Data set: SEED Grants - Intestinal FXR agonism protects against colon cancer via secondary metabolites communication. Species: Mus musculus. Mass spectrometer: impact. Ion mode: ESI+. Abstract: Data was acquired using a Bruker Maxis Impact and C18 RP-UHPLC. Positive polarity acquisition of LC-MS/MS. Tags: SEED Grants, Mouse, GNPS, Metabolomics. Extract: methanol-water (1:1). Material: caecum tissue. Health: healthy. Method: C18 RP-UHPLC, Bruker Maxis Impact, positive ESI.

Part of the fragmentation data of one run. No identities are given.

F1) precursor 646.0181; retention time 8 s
<pre>
(158.0296,3)
(262.0149,4)
(266.7982,4)
(271.0149,3)
(366.8711,3)
(444.8514,3)
(472.3107,3)
(644.0076,100)
(646.0190,12)
</pre>

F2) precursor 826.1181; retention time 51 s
<pre>
(188.0703,29)
(205.0977,6)
(622.0285,100)
(623.0323,13)
</pre>

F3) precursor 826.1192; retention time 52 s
<pre>
(188.0702,31)
(189.0743,4)
(205.0968,8)
(622.0287,100)
(623.0316,14)
</pre>

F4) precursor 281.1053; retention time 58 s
<pre>
(103.0790,6)
(105.0663,7)
(113.1119,7)
(119.0311,9)
(120.0815,47)
(121.0815,6)
(136.0610,100)
(137.0678,12)
(151.0627,7)
(152.0725,5)
(152.1400,7)
(162.0418,20)
(163.0442,10)
(165.0620,5)
(168.0712,5)
(176.1306,5)
(176.9892,6)
(180.1000,7)
(181.0354,6)
(181.0976,5)
(184.1176,7)
(188.0914,5)
(190.1008,5)
(191.9795,8)
(192.0873,6)
(199.0507,7)
(205.0946,5)
(219.0526,14)
(222.0560,5)
(222.1327,6)
(225.0253,5)
(229.9916,5)
(239.1074,7)
(242.9624,7)
(243.0886,5)
(265.1208,5)
</pre>

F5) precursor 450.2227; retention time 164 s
<pre>
(112.1126,18)
(121.0634,3)
(129.1039,4)
(130.0852,4)
(136.0746,7)
(145.0650,4)
(153.1037,3)
(162.0911,100)
(163.0952,6)
(174.0739,4)
(202.0909,3)
(204.1372,6)
(208.1453,3)
(220.1058,4)
(248.1586,3)
(252.1313,3)
(275.1752,22)
(276.1807,4)
(337.1394,15)
(338.1484,4)
</pre>

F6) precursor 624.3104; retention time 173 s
<pre>
(393.9719,3)
(455.9874,3)
(477.9886,6)
(540.0052,12)
(558.0167,4)
(622.0288,100)
</pre>

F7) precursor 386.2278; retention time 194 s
<pre>
(88.0224,3)
(110.0702,5)
(112.1127,100)
(113.0796,4)
(113.1148,5)
(125.0627,3)
(147.0574,3)
(154.1572,5)
(158.1189,4)
(160.0593,5)
(168.0771,5)
(170.1225,4)
(181.0744,4)
(188.0703,3)
(197.1276,3)
(217.0797,3)
(217.1284,5)
(225.1943,29)
(226.1974,3)
(231.1094,3)
(245.1264,5)
(255.1346,5)
(256.0420,3)
(273.1444,21)
(282.1084,3)
</pre>

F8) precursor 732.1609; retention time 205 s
<pre>
(348.0858,31)
(349.0894,5)
(374.0663,10)
(390.0424,15)
(408.0533,100)
(409.0565,18)
(410.0536,4)
(552.0931,8)
(732.1572,9)
</pre>

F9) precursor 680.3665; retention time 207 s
<pre>
(97.0330,5)
(110.0754,6)
(120.0788,5)
(129.1024,5)
(171.1127,7)
(177.0399,5)
(177.1016,10)
(194.1255,9)
(197.1291,4)
(209.1105,5)
(224.1165,5)
(229.1373,5)
(273.1414,5)
(285.1441,7)
(299.1620,5)
(314.1167,6)
(341.2123,4)
(351.0798,6)
(355.1450,5)
(369.1947,5)
(372.2246,15)
(407.1500,5)
(412.2926,5)
(437.7090,6)
(465.1701,4)
(494.1955,5)
(499.8177,5)
(501.2403,5)
(539.9979,7)
(581.8219,6)
(595.8182,5)
(603.2482,9)
(622.0283,100)
(623.0344,7)
(626.2995,4)
(645.8123,5)
</pre>

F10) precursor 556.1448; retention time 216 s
<pre>
(99.0207,2)
(130.0879,3)
(201.1210,3)
(227.1371,3)
(237.1197,5)
(280.1310,2)
(332.0560,2)
(333.1615,2)
(348.0869,45)
(349.0880,15)
(351.0896,3)
(374.0650,60)
(375.0688,13)
(376.0655,3)
(390.0476,2)
(392.0773,62)
(393.0759,12)
(400.1677,5)
(406.2061,2)
(411.1335,2)
(411.2285,2)
(434.0812,2)
(471.2880,3)
(482.2900,2)
(495.1122,2)
(529.2436,2)
(538.1295,2)
(554.1315,15)
(556.1423,100)
</pre>

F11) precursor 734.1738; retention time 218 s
<pre>
(129.1049,3)
(131.0043,5)
(214.1152,5)
(217.1414,3)
(229.1164,4)
(245.0724,3)
(254.1172,3)
(346.0432,4)
(348.0849,25)
(348.1498,4)
(349.0916,7)
(374.0634,28)
(375.0699,5)
(390.0419,100)
(391.0497,11)
(392.0464,6)
(408.0544,61)
(409.0579,11)
(410.0557,6)
(499.1413,4)
(534.0887,8)
(535.0861,6)
(552.0961,28)
(553.1008,4)
(622.0341,3)
(714.1669,4)
(717.1530,4)
(732.1536,7)
(734.1725,34)
</pre>

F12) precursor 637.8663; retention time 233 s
<pre>
(136.0751,36)
(171.1476,11)
(175.1201,16)
(181.1039,7)
(185.1681,11)
(199.1811,76)
(200.1814,10)
(213.1641,7)
(227.1745,100)
(228.1763,16)
(233.1290,11)
(243.1206,6)
(254.1413,6)
(256.1409,17)
(268.1200,7)
(284.1396,17)
(286.1541,6)
(287.1391,13)
(303.1338,7)
(305.1526,12)
(306.1525,8)
(312.2276,7)
(317.1821,10)
(321.1382,9)
(326.2442,46)
(327.2504,6)
(344.1876,8)
(367.1671,6)
(387.1968,13)
(397.3201,8)
(404.2206,6)
(425.3200,9)
(425.7136,11)
(426.2161,6)
(590.3101,19)
(627.3364,7)
</pre>

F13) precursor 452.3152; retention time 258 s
<pre>
(91.0107,6)
(93.0473,6)
(93.0681,7)
(110.0703,33)
(112.0890,11)
(131.0858,10)
(133.1053,6)
(147.0422,6)
(151.0762,10)
(155.0830,6)
(156.0752,15)
(157.1066,11)
(173.1315,8)
(175.1107,10)
(189.1621,11)
(190.1199,6)
(197.1195,6)
(200.0924,6)
(213.1633,6)
(227.1449,7)
(251.0569,6)
(275.1354,8)
(285.1214,7)
(295.2459,9)
(315.0663,6)
(317.1180,7)
(328.0759,7)
(337.2584,9)
(390.1117,8)
(398.3022,8)
(399.3095,6)
(406.3072,27)
(407.3142,9)
(423.7204,6)
(450.0605,8)
(452.3120,100)
</pre>

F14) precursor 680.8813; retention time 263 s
<pre>
(129.0964,7)
(130.1181,9)
(156.1188,8)
(157.0976,7)
(164.9199,6)
(187.1402,7)
(198.1493,7)
(211.1388,10)
(212.1051,14)
(226.1235,8)
(229.0704,6)
(284.1317,8)
(311.1692,8)
(337.1136,7)
(346.1677,7)
(348.1490,7)
(387.1993,7)
(390.0048,7)
(412.7475,8)
(430.1519,8)
(441.1427,7)
(443.9623,7)
(462.1867,9)
(479.2286,10)
(491.1643,7)
(505.2545,7)
(540.0019,8)
(570.1335,7)
(570.7985,9)
(587.6895,7)
(596.3437,7)
(619.6787,7)
(622.0219,100)
(636.3702,6)
(678.3013,7)
(678.3746,8)
</pre>

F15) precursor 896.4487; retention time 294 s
<pre>
(136.0751,100)
(217.1182,74)
(218.1218,14)
(227.1765,16)
(249.1582,14)
(373.2191,26)
(449.7010,12)
(456.2079,19)
(460.2531,31)
(485.2186,20)
(485.7211,12)
(547.2789,30)
(555.2753,16)
(575.7624,25)
(576.2579,18)
(625.2925,45)
(625.7943,32)
(626.2943,16)
(648.2947,12)
(676.3241,34)
(681.8318,43)
(682.3320,29)
(682.8315,17)
(684.3168,18)
(738.3768,30)
(738.8699,24)
(739.3807,16)
(763.3555,51)
(764.3591,18)
(773.8962,31)
(774.3916,34)
(774.9001,19)
(855.4326,16)
(864.4033,78)
(865.4118,33)
(866.4113,11)
</pre>

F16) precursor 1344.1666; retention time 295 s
<pre>
(102.0741,8)
(170.0584,9)
(184.1142,10)
(201.0864,8)
(284.1036,8)
(324.0712,9)
(339.1656,9)
(385.1763,9)
(428.2136,15)
(456.2092,19)
(460.2437,13)
(484.2371,16)
(527.2897,12)
(555.2700,33)
(556.2728,10)
(613.2837,17)
(676.3362,9)
(684.3279,15)
(685.3308,11)
(687.0920,9)
(763.3747,16)
(864.4107,13)
(865.4180,9)
(917.4019,8)
(977.4762,12)
(988.4622,10)
(1140.5414,21)
(1187.9524,10)
(1211.6338,10)
(1236.1062,12)
(1324.6709,12)
(1325.7012,9)
(1334.6379,8)
(1338.9165,11)
(1340.1091,9)
(1344.1655,100)
</pre>

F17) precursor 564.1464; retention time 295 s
<pre>
(446.1180,5)
(503.1307,2)
(505.1314,61)
(506.1351,21)
(507.1402,3)
(562.1476,6)
(564.1453,100)
</pre>

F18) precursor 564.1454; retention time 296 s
<pre>
(446.1190,6)
(503.1310,4)
(505.1319,59)
(506.1365,16)
(507.1340,2)
(562.1475,3)
(564.1445,100)
</pre>

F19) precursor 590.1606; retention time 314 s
<pre>
(472.1337,4)
(529.1524,4)
(530.1545,2)
(531.1462,51)
(532.1506,18)
(533.1537,4)
(588.1644,5)
(590.1599,100)
</pre>

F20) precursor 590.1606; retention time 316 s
<pre>
(472.1353,4)
(529.1519,3)
(531.1480,48)
(532.1490,15)
(533.1507,3)
(588.1630,6)
(590.1606,100)
</pre>

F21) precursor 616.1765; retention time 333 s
<pre>
(498.1521,3)
(555.1670,3)
(557.1639,47)
(558.1664,14)
(559.1691,3)
(614.1823,5)
(616.1761,100)
</pre>

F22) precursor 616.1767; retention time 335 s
<pre>
(498.1493,3)
(555.1670,3)
(557.1633,49)
(558.1668,16)
(559.1678,3)
(614.1795,6)
(616.1757,100)
</pre>

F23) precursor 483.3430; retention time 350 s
<pre>
(84.0813,3)
(109.0637,3)
(109.1145,4)
(111.0684,3)
(114.0702,6)
(118.0848,4)
(121.0996,7)
(133.0994,4)
(134.1026,4)
(137.0520,4)
(149.0981,13)
(155.0800,3)
(156.8692,4)
(171.0559,5)
(187.1177,5)
(189.1264,6)
(191.0694,4)
(191.1844,3)
(205.1623,3)
(233.0746,3)
(233.1561,4)
(242.9726,3)
(248.1496,3)
(261.1226,4)
(279.2013,4)
(301.1043,4)
(308.8318,3)
(309.9947,4)
(331.2248,5)
(334.9725,4)
(351.1635,4)
(353.1644,6)
(367.3097,6)
(480.2357,5)
(481.2927,6)
(483.3427,100)
</pre>

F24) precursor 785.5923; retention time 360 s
<pre>
(110.0798,11)
(120.0827,22)
(136.0748,6)
(158.1113,8)
(159.0904,11)
(175.1169,9)
(186.1223,9)
(189.1656,8)
(195.1376,7)
(203.1185,7)
(215.1398,7)
(215.1801,8)
(225.0991,7)
(233.1589,6)
(235.1658,7)
(250.1118,7)
(257.2184,6)
(261.1835,6)
(262.1659,7)
(337.2522,8)
(341.2176,6)
(350.0979,7)
(355.2597,10)
(357.2784,100)
(358.2826,50)
(373.2747,14)
(431.2220,7)
(459.1882,7)
(622.2627,6)
(654.6773,7)
(656.8906,7)
(703.0315,7)
(721.3248,7)
(746.3616,8)
(754.4617,7)
(778.8785,8)
</pre>

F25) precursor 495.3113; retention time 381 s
<pre>
(121.1047,3)
(137.1296,3)
(145.0247,3)
(175.0090,3)
(177.0891,3)
(177.1605,3)
(179.0680,4)
(180.1056,3)
(184.0680,5)
(184.9049,3)
(185.0312,3)
(185.9085,2)
(197.0765,2)
(197.1203,3)
(223.0728,4)
(225.1279,3)
(232.2178,2)
(234.1528,3)
(243.1742,3)
(263.8095,3)
(279.1575,2)
(280.1636,2)
(299.2589,5)
(301.1574,2)
(321.1648,2)
(328.8866,2)
(333.2469,2)
(372.7080,3)
(388.3770,3)
(424.2132,2)
(434.3050,3)
(479.3093,2)
(479.3621,3)
(480.2169,2)
(493.2907,36)
(495.3109,100)
</pre>

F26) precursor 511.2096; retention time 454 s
<pre>
(85.1028,8)
(105.0655,7)
(121.0628,4)
(131.0019,5)
(159.0711,5)
(167.0179,8)
(169.0797,4)
(184.0708,8)
(184.8864,5)
(211.9840,6)
(232.8373,6)
(239.1331,6)
(265.9167,5)
(290.0825,6)
(292.9271,5)
(296.9684,7)
(305.7363,5)
(326.9281,5)
(341.3073,6)
(345.0003,5)
(355.3769,6)
(366.1949,5)
(374.7856,7)
(382.8896,4)
(384.7358,5)
(391.1531,16)
(419.1324,4)
(509.3412,5)
(511.2093,100)
</pre>

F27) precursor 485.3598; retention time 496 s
<pre>
(87.0278,5)
(117.9627,4)
(133.1042,4)
(145.0117,4)
(145.9016,4)
(149.0127,3)
(153.1263,5)
(158.9935,4)
(162.0255,5)
(170.9918,3)
(177.0264,3)
(187.0351,17)
(188.0406,6)
(190.0548,3)
(194.9603,4)
(202.0420,3)
(211.0255,4)
(236.0326,4)
(240.0248,4)
(242.0519,3)
(247.0516,3)
(285.0313,4)
(306.1882,4)
(320.2635,4)
(358.7032,4)
(375.0438,3)
(380.2164,3)
(482.3252,3)
(483.3116,5)
(485.3567,100)
</pre>

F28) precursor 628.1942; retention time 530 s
<pre>
(86.1012,4)
(121.0692,4)
(149.0415,6)
(167.0545,11)
(168.0585,5)
(207.0332,4)
(223.0633,77)
(224.0616,6)
(225.0406,30)
(227.0423,7)
(267.0013,9)
(267.9990,8)
(268.9798,11)
(269.9687,5)
(281.0512,16)
(282.0505,5)
(283.0299,4)
(285.0101,49)
(286.0080,15)
(286.9886,4)
(299.0596,51)
(300.0630,26)
(301.0583,8)
(303.0187,23)
(304.0187,6)
(341.0213,8)
(355.0686,100)
(356.0708,16)
(357.0674,7)
(359.0314,26)
(360.0288,9)
(371.1010,17)
(372.1001,8)
(373.0856,10)
(429.0846,16)
(445.1214,4)
</pre>

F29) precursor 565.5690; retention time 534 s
<pre>
(118.9644,7)
(120.0823,8)
(123.0499,7)
(137.0621,6)
(141.0512,5)
(172.0314,6)
(217.0505,6)
(226.0882,6)
(268.9220,5)
(279.9887,5)
(281.2946,14)
(281.3132,15)
(282.2781,64)
(283.2836,27)
(284.2814,7)
(286.9700,7)
(299.3077,10)
(307.0902,6)
(309.3251,9)
(310.3084,100)
(311.3130,18)
(311.3500,9)
(327.3346,11)
(331.9308,6)
(384.8427,5)
(405.1169,6)
(419.9855,5)
(563.3765,11)
(565.5685,7)
</pre>

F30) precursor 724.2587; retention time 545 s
<pre>
(101.0710,4)
(627.1682,5)
(667.2086,4)
(668.2098,4)
(669.1992,5)
(683.2302,100)
(684.2362,34)
(685.2311,45)
(686.2352,11)
(701.2372,3)
</pre>
